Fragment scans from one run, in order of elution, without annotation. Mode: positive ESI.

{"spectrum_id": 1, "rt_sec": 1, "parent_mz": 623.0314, "ions": [[289.9407, 74], [331.9518, 135], [351.9590, 73], [393.9696, 218], [413.9753, 152], [415.9732, 134], [455.9865, 193], [457.9867, 62], [475.9945, 219], [477.9883, 389], [540.0056, 999], [541.0096, 118], [558.0170, 327], [623.0318, 918]]}

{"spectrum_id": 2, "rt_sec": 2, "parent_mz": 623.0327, "ions": [[289.9418, 82], [331.9537, 123], [351.9607, 88], [393.9691, 241], [395.9654, 64], [413.9771, 157], [415.9718, 153], [455.9851, 189], [475.9945, 232], [477.9885, 400], [540.0059, 999], [541.0062, 116], [558.0154, 319], [623.0333, 912]]}

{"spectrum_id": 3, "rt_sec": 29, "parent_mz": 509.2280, "ions": [[158.0737, 144], [159.0751, 203], [166.0525, 995], [175.1163, 132], [185.0925, 418], [203.1028, 556], [215.1381, 579], [243.1293, 290], [249.0914, 210], [267.0992, 999], [296.1216, 128], [314.1242, 111], [360.1266, 230], [378.1280, 129]]}

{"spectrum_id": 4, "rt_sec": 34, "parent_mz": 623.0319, "ions": [[289.9419, 56], [331.9525, 152], [351.9559, 100], [353.9580, 61], [393.9701, 236], [413.9738, 126], [415.9741, 138], [455.9857, 194], [475.9939, 229], [477.9899, 389], [540.0047, 999], [541.0118, 140], [558.0170, 369], [623.0314, 971]]}

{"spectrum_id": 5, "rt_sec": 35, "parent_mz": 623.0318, "ions": [[329.9545, 72], [331.9524, 117], [351.9603, 125], [393.9687, 236], [413.9754, 201], [415.9682, 166], [455.9872, 230], [457.9858, 74], [475.9940, 254], [477.9895, 372], [540.0059, 999], [541.0102, 119], [558.0177, 318], [623.0316, 810]]}

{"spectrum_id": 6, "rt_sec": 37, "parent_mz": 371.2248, "ions": [[110.0710, 80], [120.0851, 68], [129.0659, 266], [129.1009, 252], [130.0846, 570], [136.0716, 92], [147.1095, 499], [169.1304, 83], [195.0817, 68], [195.1128, 91], [197.1278, 999], [254.1621, 70], [270.1598, 77], [371.2252, 393]]}

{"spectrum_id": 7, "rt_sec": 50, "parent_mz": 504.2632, "ions": [[129.1010, 69], [153.1066, 139], [169.0964, 129], [171.1167, 83], [187.1022, 76], [199.1002, 113], [200.1028, 107], [203.1042, 115], [217.1176, 999], [218.1237, 177], [257.1181, 166], [258.1186, 91], [270.1381, 83], [300.1526, 127]]}

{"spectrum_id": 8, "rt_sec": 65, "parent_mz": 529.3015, "ions": [[171.1496, 666], [184.1031, 136], [199.1069, 178], [199.1378, 151], [212.1004, 95], [217.0710, 130], [217.1166, 999], [218.1178, 113], [255.0981, 324], [279.0952, 122], [297.1078, 272], [298.1187, 98], [313.1838, 199], [331.1518, 179]]}

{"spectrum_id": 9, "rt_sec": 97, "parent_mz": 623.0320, "ions": [[289.9417, 84], [331.9537, 123], [351.9597, 99], [393.9705, 236], [413.9768, 166], [415.9725, 160], [455.9855, 197], [457.9870, 64], [475.9932, 292], [477.9897, 436], [540.0065, 999], [541.0095, 135], [558.0147, 341], [623.0307, 937]]}

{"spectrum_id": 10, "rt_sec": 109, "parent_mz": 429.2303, "ions": [[118.0804, 56], [141.1059, 69], [143.1135, 80], [167.0788, 63], [169.0868, 60], [185.0949, 141], [215.0082, 56], [215.1065, 152], [215.1367, 999], [216.1407, 130], [217.1132, 73], [253.1159, 70], [272.8723, 59], [295.1980, 67]]}

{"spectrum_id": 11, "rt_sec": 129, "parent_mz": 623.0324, "ions": [[289.9434, 82], [331.9551, 129], [351.9584, 79], [393.9698, 281], [413.9769, 149], [415.9722, 153], [455.9875, 207], [457.9861, 82], [475.9915, 243], [477.9883, 370], [540.0062, 999], [541.0088, 114], [558.0162, 314], [623.0315, 907]]}

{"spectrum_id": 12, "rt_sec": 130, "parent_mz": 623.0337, "ions": [[289.9421, 93], [291.9411, 61], [331.9533, 123], [351.9606, 107], [393.9682, 211], [413.9751, 126], [415.9675, 108], [455.9879, 213], [475.9909, 256], [477.9904, 370], [540.0056, 999], [541.0079, 110], [558.0182, 336], [623.0321, 830]]}

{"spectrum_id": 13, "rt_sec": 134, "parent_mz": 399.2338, "ions": [[116.0698, 102], [147.1154, 91], [158.0908, 91], [185.1683, 97], [187.1072, 204], [208.1016, 105], [209.0904, 239], [251.1180, 124], [268.1424, 139], [269.1219, 155], [271.1739, 108], [286.1499, 999], [287.1624, 111], [399.2326, 431]]}

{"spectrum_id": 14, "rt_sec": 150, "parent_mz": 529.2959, "ions": [[127.0850, 235], [143.1212, 158], [155.0823, 557], [157.0965, 144], [185.0913, 408], [187.1067, 321], [205.1168, 269], [217.1175, 236], [224.1020, 215], [242.1142, 443], [302.1702, 999], [313.1509, 150], [341.1810, 208], [359.1937, 446]]}

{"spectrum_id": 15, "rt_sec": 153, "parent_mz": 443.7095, "ions": [[110.0689, 123], [147.1143, 108], [185.0474, 168], [185.0852, 124], [201.1248, 150], [203.0593, 205], [213.0838, 208], [215.1371, 999], [229.1179, 127], [231.0591, 172], [244.1662, 426], [300.1157, 114], [326.1611, 144], [330.1667, 96]]}

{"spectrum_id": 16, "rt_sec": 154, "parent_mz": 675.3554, "ions": [[185.1632, 947], [187.1056, 284], [199.0750, 129], [201.1138, 150], [213.1603, 999], [214.1580, 133], [215.1068, 145], [217.0813, 146], [244.0909, 184], [245.0775, 551], [298.1396, 240], [342.1853, 228], [344.1410, 480], [457.2235, 429]]}

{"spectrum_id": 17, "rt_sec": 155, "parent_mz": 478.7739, "ions": [[115.0876, 127], [129.1012, 329], [198.1215, 137], [199.1109, 88], [217.1178, 999], [218.1142, 104], [226.1194, 599], [227.1231, 95], [228.1271, 128], [228.1613, 75], [325.1840, 312], [326.1866, 105], [394.2081, 112], [412.2141, 157]]}

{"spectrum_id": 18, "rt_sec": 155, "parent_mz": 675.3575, "ions": [[185.1652, 911], [186.1722, 170], [187.1065, 307], [213.1586, 999], [215.1066, 189], [244.0909, 229], [245.0755, 617], [298.1303, 192], [316.1499, 384], [342.1982, 193], [344.1447, 568], [457.2270, 447], [458.2406, 183], [556.2945, 229]]}

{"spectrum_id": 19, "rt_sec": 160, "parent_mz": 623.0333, "ions": [[289.9441, 71], [331.9516, 141], [351.9609, 102], [393.9687, 256], [413.9737, 157], [415.9762, 159], [455.9880, 195], [457.9864, 78], [475.9939, 269], [477.9882, 431], [540.0040, 999], [541.0067, 120], [558.0181, 424], [623.0322, 984]]}

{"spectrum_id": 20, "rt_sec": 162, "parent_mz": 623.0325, "ions": [[289.9427, 72], [331.9529, 125], [351.9587, 97], [353.9554, 64], [393.9715, 252], [413.9755, 134], [415.9724, 168], [455.9856, 229], [475.9930, 203], [477.9880, 381], [540.0060, 967], [541.0103, 126], [558.0192, 327], [623.0309, 999]]}

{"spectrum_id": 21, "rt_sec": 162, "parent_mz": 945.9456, "ions": [[167.0343, 71], [186.0581, 86], [186.0774, 257], [204.0865, 701], [214.1186, 67], [215.0577, 74], [274.0909, 999], [275.0949, 75], [292.1024, 381], [293.1125, 66], [366.1384, 214], [382.2123, 90], [470.2566, 102], [658.2299, 60]]}

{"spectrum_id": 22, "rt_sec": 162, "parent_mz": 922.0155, "ions": [[138.0580, 15], [144.0668, 18], [167.0313, 10], [204.0845, 19], [240.1117, 10], [301.0746, 120], [302.0745, 17], [437.1977, 11], [677.9669, 14], [789.9669, 21], [790.0184, 20], [790.9694, 11], [791.0147, 11], [922.0193, 999]]}

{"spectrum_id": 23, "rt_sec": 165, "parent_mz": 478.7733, "ions": [[115.0874, 80], [129.1016, 266], [183.1506, 68], [198.1215, 107], [199.1084, 109], [217.1180, 999], [218.1212, 106], [226.1189, 674], [227.1223, 96], [297.1912, 48], [325.1855, 272], [326.1857, 67], [394.2031, 63], [412.2199, 81]]}

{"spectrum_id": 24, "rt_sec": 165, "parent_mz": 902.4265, "ions": [[144.0646, 74], [167.0319, 47], [186.0742, 243], [204.0863, 539], [205.0856, 65], [256.0817, 48], [274.0914, 999], [275.0927, 110], [292.1022, 427], [293.1049, 78], [366.1369, 146], [382.2058, 78], [383.2239, 72], [657.2260, 42]]}

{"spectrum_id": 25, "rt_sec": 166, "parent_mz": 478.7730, "ions": [[115.0880, 52], [129.1016, 236], [183.1480, 68], [198.1240, 121], [199.1082, 122], [217.1173, 999], [218.1202, 105], [226.1175, 720], [227.1208, 89], [228.1659, 56], [325.1859, 272], [326.1888, 64], [394.2046, 92], [412.2200, 71]]}

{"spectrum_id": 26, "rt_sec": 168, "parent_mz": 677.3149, "ions": [[167.0336, 199], [186.0757, 124], [187.1072, 407], [197.0448, 188], [204.0884, 173], [256.0819, 153], [274.0898, 999], [275.0933, 141], [292.0988, 183], [355.1991, 228], [412.2157, 197], [444.2072, 125], [511.2849, 562], [512.2911, 166]]}

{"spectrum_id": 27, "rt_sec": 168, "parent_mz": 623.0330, "ions": [[201.1220, 92], [231.0978, 92], [331.9518, 120], [351.9593, 103], [393.9699, 231], [413.9779, 141], [415.9725, 147], [455.9892, 205], [475.9943, 248], [477.9915, 386], [540.0045, 992], [541.0103, 123], [558.0136, 334], [623.0323, 999]]}

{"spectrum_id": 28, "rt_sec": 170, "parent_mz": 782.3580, "ions": [[120.0801, 999], [187.0709, 391], [229.1173, 278], [231.1025, 861], [274.0938, 307], [330.1658, 367], [334.1340, 643], [399.1605, 276], [417.1665, 644], [435.1881, 450], [546.2180, 491], [564.2344, 494], [565.2443, 345], [663.2906, 274]]}

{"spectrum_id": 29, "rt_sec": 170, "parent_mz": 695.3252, "ions": [[120.0798, 284], [183.1132, 369], [201.1239, 999], [203.1034, 487], [213.0854, 389], [229.1173, 853], [231.0986, 865], [237.1225, 679], [294.1476, 317], [312.1528, 613], [330.1601, 279], [378.1667, 244], [441.1969, 325], [459.2102, 253]]}

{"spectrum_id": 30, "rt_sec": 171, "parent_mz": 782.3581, "ions": [[120.0800, 706], [187.0702, 312], [219.1367, 311], [231.1030, 999], [274.0869, 277], [334.1395, 359], [360.1548, 272], [399.1582, 300], [417.1710, 708], [435.1895, 539], [546.2183, 555], [564.2346, 530], [565.2361, 248], [663.2999, 277]]}

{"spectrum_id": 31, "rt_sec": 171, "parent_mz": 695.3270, "ions": [[120.0787, 252], [183.1137, 343], [201.1234, 999], [203.1020, 289], [211.1101, 222], [229.1162, 626], [231.1002, 835], [237.1224, 890], [249.1223, 213], [294.1440, 486], [312.1542, 601], [330.1652, 399], [441.1933, 275], [459.2032, 247]]}

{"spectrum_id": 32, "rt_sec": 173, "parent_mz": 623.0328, "ions": [[201.1232, 142], [203.1034, 123], [231.0991, 174], [331.9518, 115], [393.9727, 228], [413.9783, 145], [415.9747, 152], [455.9884, 226], [475.9952, 228], [477.9908, 420], [540.0075, 965], [541.0054, 117], [558.0175, 352], [623.0323, 999]]}

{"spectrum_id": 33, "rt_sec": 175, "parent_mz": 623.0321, "ions": [[171.1518, 77], [331.9541, 122], [351.9600, 76], [393.9664, 209], [413.9756, 126], [415.9688, 130], [455.9880, 209], [475.9911, 234], [477.9887, 354], [540.0069, 999], [541.0118, 113], [558.0178, 304], [582.3381, 60], [623.0310, 843]]}

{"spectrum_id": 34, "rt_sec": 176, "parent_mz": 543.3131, "ions": [[155.0864, 426], [157.0978, 743], [159.1134, 400], [167.0811, 811], [185.0912, 999], [187.1086, 459], [224.1006, 637], [266.1497, 434], [268.1329, 296], [284.1597, 431], [295.1390, 932], [366.2095, 368], [394.2098, 360], [415.2516, 347]]}

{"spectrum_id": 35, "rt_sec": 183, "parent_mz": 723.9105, "ions": [[171.1135, 282], [197.1290, 161], [199.1083, 663], [229.1159, 153], [296.1905, 190], [298.1741, 999], [299.1808, 217], [369.2473, 304], [397.2417, 574], [471.2941, 393], [565.3094, 167], [582.3315, 959], [583.3353, 294], [723.9081, 357]]}

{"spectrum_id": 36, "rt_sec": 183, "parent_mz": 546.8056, "ions": [[155.0830, 352], [171.1486, 460], [187.1094, 194], [199.1454, 324], [200.1349, 147], [212.0993, 308], [215.1393, 999], [256.1636, 150], [266.1473, 223], [272.1581, 214], [273.1908, 221], [285.1572, 172], [426.2328, 840], [427.2294, 200]]}

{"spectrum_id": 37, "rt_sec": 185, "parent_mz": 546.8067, "ions": [[155.0811, 251], [167.0819, 127], [171.1491, 225], [186.0865, 146], [199.1429, 359], [212.1008, 345], [215.1387, 999], [266.1487, 207], [272.1559, 262], [273.1882, 115], [329.1840, 112], [384.2289, 114], [426.2309, 587], [427.2364, 158]]}

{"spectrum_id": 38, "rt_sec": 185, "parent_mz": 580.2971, "ions": [[129.1012, 110], [136.0767, 509], [143.1183, 495], [171.1150, 354], [187.1469, 97], [203.0653, 82], [215.1007, 146], [215.1374, 114], [229.1506, 114], [251.1031, 999], [252.1017, 125], [279.0884, 141], [286.1404, 468], [295.1628, 151]]}

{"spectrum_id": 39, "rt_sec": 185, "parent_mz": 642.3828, "ions": [[129.1018, 495], [155.0846, 409], [215.1389, 999], [224.1049, 444], [242.1118, 676], [266.1508, 407], [295.1394, 486], [295.1790, 435], [313.1591, 431], [323.1688, 586], [394.2018, 440], [415.2567, 585], [493.2696, 397], [642.3733, 400]]}

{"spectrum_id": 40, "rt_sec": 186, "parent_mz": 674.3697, "ions": [[143.1242, 178], [187.1438, 999], [215.1372, 300], [230.0749, 922], [231.0977, 360], [297.1474, 227], [315.1651, 519], [343.1600, 661], [398.2022, 182], [426.1997, 280], [460.2125, 206], [529.2956, 176], [539.2766, 190], [557.2900, 172]]}

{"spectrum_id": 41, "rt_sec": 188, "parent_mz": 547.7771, "ions": [[155.0804, 575], [159.0768, 568], [167.0930, 246], [187.1083, 332], [195.0842, 222], [215.1363, 282], [256.1302, 902], [257.1266, 250], [274.1351, 999], [275.1440, 285], [337.1974, 304], [365.1978, 414], [426.2328, 264], [538.2257, 221]]}

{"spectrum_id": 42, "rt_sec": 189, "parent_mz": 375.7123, "ions": [[119.0498, 54], [120.0820, 68], [129.1029, 190], [136.0750, 999], [137.0773, 90], [190.1233, 45], [197.1304, 56], [215.1393, 121], [226.1523, 163], [227.1625, 48], [235.1442, 372], [236.1435, 47], [263.1385, 984], [264.1380, 160]]}

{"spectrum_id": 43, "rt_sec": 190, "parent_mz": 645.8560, "ions": [[155.0798, 107], [169.1363, 74], [212.1045, 160], [215.1383, 760], [216.1402, 81], [272.1612, 233], [298.1753, 121], [329.1799, 92], [380.2289, 59], [397.2383, 74], [426.2337, 999], [427.2387, 242], [471.2937, 85], [582.3261, 229]]}

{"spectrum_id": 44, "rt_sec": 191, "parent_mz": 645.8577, "ions": [[155.0820, 206], [169.1346, 79], [212.1041, 207], [215.1378, 919], [216.1422, 140], [272.1601, 266], [279.1315, 71], [298.1757, 155], [397.2440, 115], [426.2331, 999], [427.2356, 249], [471.2735, 77], [582.3236, 177], [583.3276, 89]]}

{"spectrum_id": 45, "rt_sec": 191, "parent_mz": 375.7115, "ions": [[119.0466, 43], [120.0815, 71], [129.1017, 195], [136.0749, 999], [137.0807, 130], [143.1143, 35], [156.0805, 50], [190.1207, 55], [215.1349, 42], [226.1539, 185], [235.1429, 359], [236.1423, 43], [263.1390, 738], [264.1441, 159]]}

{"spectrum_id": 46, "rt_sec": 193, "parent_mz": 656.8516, "ions": [[136.0765, 304], [169.1318, 222], [171.1121, 356], [199.1064, 292], [212.1051, 254], [215.1379, 999], [223.1541, 290], [229.1519, 195], [272.1612, 304], [298.1716, 559], [311.1374, 394], [397.2458, 236], [426.2348, 851], [427.2350, 434]]}

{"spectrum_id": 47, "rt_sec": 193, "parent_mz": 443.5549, "ions": [[110.0733, 89], [120.0773, 110], [129.1022, 119], [183.1421, 90], [187.1102, 111], [187.1433, 310], [197.1277, 136], [199.1846, 77], [215.1380, 208], [229.1544, 999], [230.1568, 100], [233.1656, 73], [235.1255, 68], [380.1959, 70]]}

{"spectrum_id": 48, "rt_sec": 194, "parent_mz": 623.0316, "ions": [[289.9420, 89], [331.9546, 116], [351.9585, 93], [393.9688, 268], [413.9761, 156], [415.9743, 152], [455.9856, 224], [457.9824, 69], [475.9949, 249], [477.9890, 448], [540.0069, 999], [541.0089, 140], [558.0173, 365], [623.0315, 895]]}

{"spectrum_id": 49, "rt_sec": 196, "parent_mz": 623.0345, "ions": [[289.9447, 81], [331.9531, 135], [351.9579, 79], [393.9695, 255], [413.9771, 164], [415.9722, 167], [455.9858, 197], [457.9818, 80], [475.9921, 242], [477.9886, 362], [540.0062, 999], [541.0137, 126], [558.0174, 321], [623.0310, 811]]}

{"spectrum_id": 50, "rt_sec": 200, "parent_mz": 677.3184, "ions": [[183.1139, 78], [217.0809, 132], [229.1526, 999], [231.0966, 154], [237.1201, 65], [245.0760, 92], [294.1469, 67], [312.1555, 98], [341.1441, 164], [423.1907, 78], [443.1396, 74], [454.2321, 67], [461.1512, 82], [525.2640, 70]]}

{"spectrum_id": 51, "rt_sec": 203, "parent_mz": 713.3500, "ions": [[187.1198, 212], [187.1454, 999], [188.1444, 170], [215.1390, 379], [226.1560, 452], [245.0594, 109], [328.1221, 105], [330.1649, 158], [347.1196, 115], [378.1585, 371], [431.2203, 106], [603.3054, 286], [604.3196, 134], [702.3741, 106]]}

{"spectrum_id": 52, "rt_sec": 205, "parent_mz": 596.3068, "ions": [[110.0741, 68], [120.0823, 335], [129.1038, 123], [157.0973, 68], [185.0949, 119], [197.1286, 59], [201.1204, 70], [215.1382, 999], [216.1364, 110], [227.1088, 57], [263.1379, 64], [267.1513, 212], [288.1259, 57], [302.1613, 182]]}

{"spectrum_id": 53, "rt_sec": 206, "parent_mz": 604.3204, "ions": [[129.1048, 335], [155.0836, 558], [215.1372, 531], [226.1545, 475], [228.1337, 449], [229.1177, 437], [233.1497, 666], [256.1288, 829], [263.1354, 712], [272.1598, 336], [337.1952, 534], [365.1911, 322], [369.2092, 830], [387.2210, 999]]}

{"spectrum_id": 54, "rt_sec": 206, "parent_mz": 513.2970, "ions": [[128.1069, 154], [129.1022, 147], [147.1123, 99], [171.1086, 120], [173.1287, 999], [174.1307, 105], [187.0698, 95], [201.1237, 271], [248.1602, 161], [300.1491, 116], [357.1755, 123], [368.2176, 75], [418.2720, 84], [442.2610, 79]]}

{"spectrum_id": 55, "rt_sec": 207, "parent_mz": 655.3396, "ions": [[129.1014, 80], [187.1434, 999], [188.1478, 129], [215.1377, 286], [226.1544, 554], [227.1586, 85], [245.0763, 113], [263.1383, 679], [264.1386, 95], [330.1656, 126], [346.1226, 84], [488.2866, 377], [489.2910, 121], [587.3536, 88]]}

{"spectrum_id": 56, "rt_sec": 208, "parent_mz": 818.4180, "ions": [[189.0859, 86], [197.1260, 82], [201.1233, 759], [202.1267, 83], [215.1381, 144], [217.0830, 160], [229.1181, 868], [233.1499, 81], [330.1655, 199], [340.1471, 113], [358.1580, 999], [359.1624, 206], [443.2456, 96], [471.2454, 114]]}

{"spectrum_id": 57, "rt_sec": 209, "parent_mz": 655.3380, "ions": [[129.1021, 101], [187.1435, 999], [188.1472, 92], [215.1389, 261], [226.1544, 504], [245.0780, 94], [263.1384, 658], [264.1418, 96], [328.1145, 87], [330.1627, 143], [346.1230, 105], [488.2851, 310], [489.2879, 99], [587.3552, 92]]}

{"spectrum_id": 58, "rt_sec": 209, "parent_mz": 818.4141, "ions": [[197.1278, 106], [201.1233, 844], [215.1414, 153], [217.0797, 115], [229.1166, 712], [230.1197, 100], [233.1499, 144], [243.1329, 106], [330.1653, 210], [340.1516, 107], [358.1590, 999], [359.1614, 206], [471.2422, 141], [586.2701, 113]]}

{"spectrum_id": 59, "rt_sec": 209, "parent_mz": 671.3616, "ions": [[102.0544, 117], [197.1305, 423], [201.1233, 145], [215.1365, 507], [219.1364, 204], [225.1237, 109], [229.1178, 814], [229.1528, 167], [296.1947, 342], [297.1974, 100], [324.1902, 999], [325.1921, 215], [326.1662, 98], [453.2347, 327]]}

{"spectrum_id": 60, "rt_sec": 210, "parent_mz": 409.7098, "ions": [[120.0799, 74], [132.1022, 115], [183.1097, 74], [188.0711, 71], [189.0873, 72], [197.1278, 131], [201.1234, 999], [202.1259, 164], [215.1357, 182], [217.0787, 71], [225.1219, 77], [229.1170, 280], [330.1630, 86], [358.1576, 141]]}

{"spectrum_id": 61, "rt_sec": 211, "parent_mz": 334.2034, "ions": [[129.1019, 89], [183.1471, 900], [184.1485, 86], [185.0935, 73], [196.0603, 76], [211.1433, 381], [212.1489, 94], [228.1715, 82], [229.1004, 80], [229.1604, 143], [306.2133, 132], [309.1442, 150], [326.1694, 999], [327.1681, 225]]}

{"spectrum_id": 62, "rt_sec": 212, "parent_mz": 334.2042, "ions": [[183.1481, 999], [184.1526, 172], [185.0916, 59], [196.0603, 171], [211.1429, 528], [213.0837, 90], [229.1568, 264], [254.1883, 140], [306.2182, 201], [309.1467, 135], [324.2193, 58], [326.1695, 937], [327.1640, 128], [327.1761, 126]]}

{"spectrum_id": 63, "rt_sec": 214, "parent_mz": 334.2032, "ions": [[183.1491, 984], [184.1522, 71], [196.0569, 144], [211.1435, 434], [212.1485, 96], [213.0883, 90], [229.1538, 260], [254.1819, 113], [278.2265, 92], [298.1659, 55], [306.2115, 104], [324.2264, 59], [326.1693, 999], [327.1719, 210]]}

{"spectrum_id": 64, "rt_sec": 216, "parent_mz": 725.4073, "ions": [[144.1012, 635], [171.1513, 168], [183.1513, 253], [229.1569, 999], [230.1562, 165], [241.1525, 229], [269.1462, 388], [326.1680, 856], [344.1751, 184], [382.2188, 193], [385.2110, 237], [497.2607, 398], [498.2419, 167], [498.2855, 246]]}

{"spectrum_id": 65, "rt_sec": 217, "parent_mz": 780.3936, "ions": [[155.0829, 223], [233.1628, 261], [261.1573, 360], [263.1391, 999], [264.1420, 131], [277.1147, 135], [320.1581, 391], [321.1627, 98], [390.1985, 249], [391.1977, 147], [405.1751, 122], [490.2647, 93], [518.2619, 106], [780.3959, 105]]}

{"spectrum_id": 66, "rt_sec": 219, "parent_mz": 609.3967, "ions": [[143.1173, 76], [171.1122, 62], [183.1507, 237], [184.1517, 34], [211.1095, 21], [211.1415, 123], [229.1528, 999], [230.1580, 115], [268.1629, 137], [269.1678, 27], [282.1779, 22], [308.1980, 21], [381.2410, 24], [439.2866, 58]]}

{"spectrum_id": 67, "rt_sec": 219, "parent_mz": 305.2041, "ions": [[132.0990, 61], [141.0989, 54], [143.1167, 342], [171.1111, 155], [183.1482, 585], [184.1516, 85], [197.1271, 54], [211.1413, 277], [212.1489, 75], [225.1848, 44], [229.1526, 999], [230.1533, 154], [268.1660, 240], [269.1630, 92]]}

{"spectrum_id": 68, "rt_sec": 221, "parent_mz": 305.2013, "ions": [[141.1049, 32], [143.1176, 516], [144.1208, 45], [169.0958, 64], [171.1123, 161], [172.1157, 31], [183.1480, 615], [184.1519, 70], [197.1257, 41], [211.1427, 249], [229.1537, 999], [230.1577, 120], [268.1657, 140], [269.1663, 43]]}

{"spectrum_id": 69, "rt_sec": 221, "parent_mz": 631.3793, "ions": [[132.1025, 19], [191.0509, 26], [215.1402, 23], [245.1229, 18], [375.2346, 86], [376.2323, 20], [403.2323, 27], [421.2315, 42], [518.1570, 24], [518.2955, 468], [519.2132, 21], [519.2997, 126], [520.2892, 35], [631.3806, 999]]}

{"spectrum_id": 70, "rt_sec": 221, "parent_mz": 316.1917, "ions": [[143.1190, 926], [149.0570, 245], [164.0621, 263], [172.1217, 351], [183.1436, 592], [185.1364, 250], [223.1102, 255], [229.1035, 377], [229.1237, 387], [229.1527, 741], [230.1598, 281], [233.1238, 260], [251.1117, 519], [251.1366, 999]]}

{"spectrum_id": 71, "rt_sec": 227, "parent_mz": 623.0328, "ions": [[289.9431, 85], [331.9518, 114], [351.9622, 94], [393.9710, 272], [413.9763, 179], [415.9724, 159], [455.9895, 181], [457.9857, 84], [475.9964, 261], [477.9908, 453], [540.0063, 999], [541.0079, 121], [558.0192, 349], [623.0325, 910]]}

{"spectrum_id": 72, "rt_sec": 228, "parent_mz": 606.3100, "ions": [[120.0841, 63], [171.1129, 53], [183.1473, 205], [185.1549, 49], [187.0766, 47], [201.1240, 57], [211.1141, 47], [211.1420, 102], [213.1580, 44], [229.1541, 999], [268.1617, 159], [364.1880, 60], [493.2285, 82], [606.3082, 73]]}

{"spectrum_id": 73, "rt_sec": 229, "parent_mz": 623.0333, "ions": [[289.9428, 82], [331.9536, 162], [351.9602, 84], [393.9703, 231], [413.9756, 172], [415.9695, 177], [455.9861, 207], [457.9847, 74], [475.9901, 222], [477.9896, 399], [540.0056, 999], [541.0074, 121], [558.0176, 355], [623.0330, 911]]}

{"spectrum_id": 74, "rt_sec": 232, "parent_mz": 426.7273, "ions": [[120.0786, 547], [132.0991, 164], [136.0767, 714], [141.1014, 146], [169.0978, 371], [199.1046, 437], [211.1477, 133], [227.1022, 999], [228.1177, 120], [229.1608, 131], [283.1434, 517], [298.1416, 321], [311.1373, 382], [340.1873, 190]]}

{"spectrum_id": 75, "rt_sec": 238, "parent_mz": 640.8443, "ions": [[120.0827, 100], [166.0884, 95], [184.0690, 86], [195.9542, 73], [213.9676, 191], [215.1411, 92], [229.0632, 67], [229.1540, 999], [230.1354, 66], [230.1559, 109], [300.1953, 78], [464.2766, 176], [465.2841, 68], [552.2136, 65]]}

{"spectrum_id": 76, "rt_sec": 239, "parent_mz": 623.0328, "ions": [[289.9443, 67], [331.9543, 100], [351.9595, 86], [353.9569, 58], [393.9697, 210], [413.9781, 117], [415.9715, 127], [455.9872, 181], [475.9939, 219], [477.9889, 400], [540.0056, 986], [541.0107, 118], [558.0164, 321], [623.0316, 999]]}

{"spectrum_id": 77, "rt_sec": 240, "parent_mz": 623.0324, "ions": [[289.9421, 64], [331.9553, 136], [351.9578, 76], [393.9699, 217], [413.9771, 130], [415.9720, 144], [455.9874, 192], [457.9818, 62], [475.9936, 199], [477.9895, 385], [540.0071, 997], [541.0104, 106], [558.0190, 354], [623.0322, 999]]}

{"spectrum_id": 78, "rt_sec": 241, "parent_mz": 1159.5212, "ions": [[464.1593, 22], [464.2799, 999], [465.2872, 321], [466.2858, 88], [467.2790, 24], [482.2928, 182], [483.2933, 59], [963.5864, 36]]}

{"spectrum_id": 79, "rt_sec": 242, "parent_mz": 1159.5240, "ions": [[464.2823, 999], [465.2813, 319], [466.2820, 81], [482.2945, 155], [483.2986, 72]]}

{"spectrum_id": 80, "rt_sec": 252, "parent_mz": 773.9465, "ions": [[319.2396, 28], [337.2511, 158], [338.2538, 47], [462.2657, 999], [463.2689, 294], [464.2678, 87], [480.2758, 442], [481.2808, 129], [482.2772, 41], [498.2861, 285], [499.2906, 92], [500.2878, 26], [516.2975, 113], [517.3002, 32]]}

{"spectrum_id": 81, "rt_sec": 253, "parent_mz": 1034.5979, "ions": [[337.2510, 123], [462.2654, 999], [463.2694, 313], [464.2675, 96], [480.2759, 488], [481.2788, 154], [482.2771, 46], [498.2863, 331], [499.2887, 103], [500.2871, 34], [516.2971, 128], [517.3018, 39], [1031.5930, 64], [1032.5979, 45]]}

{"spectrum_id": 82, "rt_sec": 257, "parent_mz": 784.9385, "ions": [[184.0739, 737], [337.2518, 147], [413.2649, 84], [462.2671, 960], [463.2677, 277], [464.2602, 116], [480.2786, 379], [481.2766, 112], [498.2919, 202], [502.2573, 113], [520.2691, 240], [538.2809, 999], [539.2812, 244], [540.2781, 100]]}

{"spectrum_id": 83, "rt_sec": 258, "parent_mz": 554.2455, "ions": [[126.0211, 14], [148.0007, 11], [184.0732, 42], [413.2535, 12], [484.2528, 10], [500.2098, 31], [516.1766, 12], [518.2211, 28], [536.1262, 10], [536.2408, 116], [537.2409, 38], [538.2446, 16], [552.2403, 12], [554.2458, 999]]}

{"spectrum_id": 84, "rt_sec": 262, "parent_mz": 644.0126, "ions": [[107.0870, 50], [143.1160, 56], [172.9379, 52], [177.9303, 82], [184.0773, 248], [190.9594, 92], [208.9615, 51], [213.9588, 86], [526.2516, 58], [554.2487, 999], [555.2522, 233], [556.2475, 64], [572.2569, 212], [642.2948, 54]]}

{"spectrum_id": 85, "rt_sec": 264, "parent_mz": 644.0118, "ions": [[184.0690, 183], [213.9667, 116], [285.2406, 89], [337.2373, 89], [412.2820, 85], [430.2962, 106], [488.2701, 88], [522.2793, 118], [554.1462, 106], [554.2432, 999], [555.2477, 155], [556.2378, 181], [572.2586, 218], [644.0100, 269]]}

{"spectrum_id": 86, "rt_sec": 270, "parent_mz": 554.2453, "ions": [[104.1103, 68], [126.0237, 58], [148.0047, 161], [175.1440, 66], [184.0474, 56], [184.0745, 454], [201.1570, 58], [457.3307, 104], [475.3343, 92], [500.2225, 64], [520.2697, 58], [536.2443, 74], [537.2555, 60], [554.2486, 999]]}

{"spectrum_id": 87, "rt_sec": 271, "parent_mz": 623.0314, "ions": [[289.9431, 69], [331.9513, 115], [351.9579, 81], [353.9523, 62], [393.9701, 212], [413.9758, 158], [415.9739, 177], [455.9868, 192], [475.9946, 238], [477.9885, 399], [540.0053, 999], [541.0115, 127], [558.0157, 303], [623.0315, 860]]}

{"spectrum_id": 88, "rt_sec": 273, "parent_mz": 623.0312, "ions": [[289.9441, 54], [331.9520, 99], [351.9586, 88], [393.9698, 228], [413.9776, 133], [415.9722, 129], [455.9883, 193], [457.9829, 65], [475.9945, 215], [477.9888, 390], [540.0047, 999], [541.0060, 120], [558.0168, 329], [623.0309, 994]]}

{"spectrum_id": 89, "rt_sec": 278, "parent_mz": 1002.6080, "ions": [[339.2658, 23], [464.2814, 999], [465.2842, 318], [466.2827, 94], [482.2917, 142], [483.2947, 46], [500.3008, 27]]}

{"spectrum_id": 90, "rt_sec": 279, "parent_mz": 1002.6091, "ions": [[339.2670, 28], [464.2810, 999], [465.2843, 329], [466.2839, 95], [467.2853, 21], [482.2916, 130], [483.2945, 43], [500.3011, 29]]}

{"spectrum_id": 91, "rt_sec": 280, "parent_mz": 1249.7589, "ions": [[430.3002, 50], [464.2810, 999], [465.2874, 351], [466.2862, 103], [482.2935, 724], [483.2920, 225], [484.2931, 62], [500.3029, 504], [501.3095, 145], [981.5694, 51], [999.6108, 581], [1000.6123, 313], [1001.6101, 158], [1002.6011, 53]]}

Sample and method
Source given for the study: animalia
Acquired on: maXis
Preparation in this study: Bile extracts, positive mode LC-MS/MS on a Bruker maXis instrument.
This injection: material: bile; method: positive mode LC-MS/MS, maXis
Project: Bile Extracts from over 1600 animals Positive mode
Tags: Bile Acids, Animals, Bile Salts
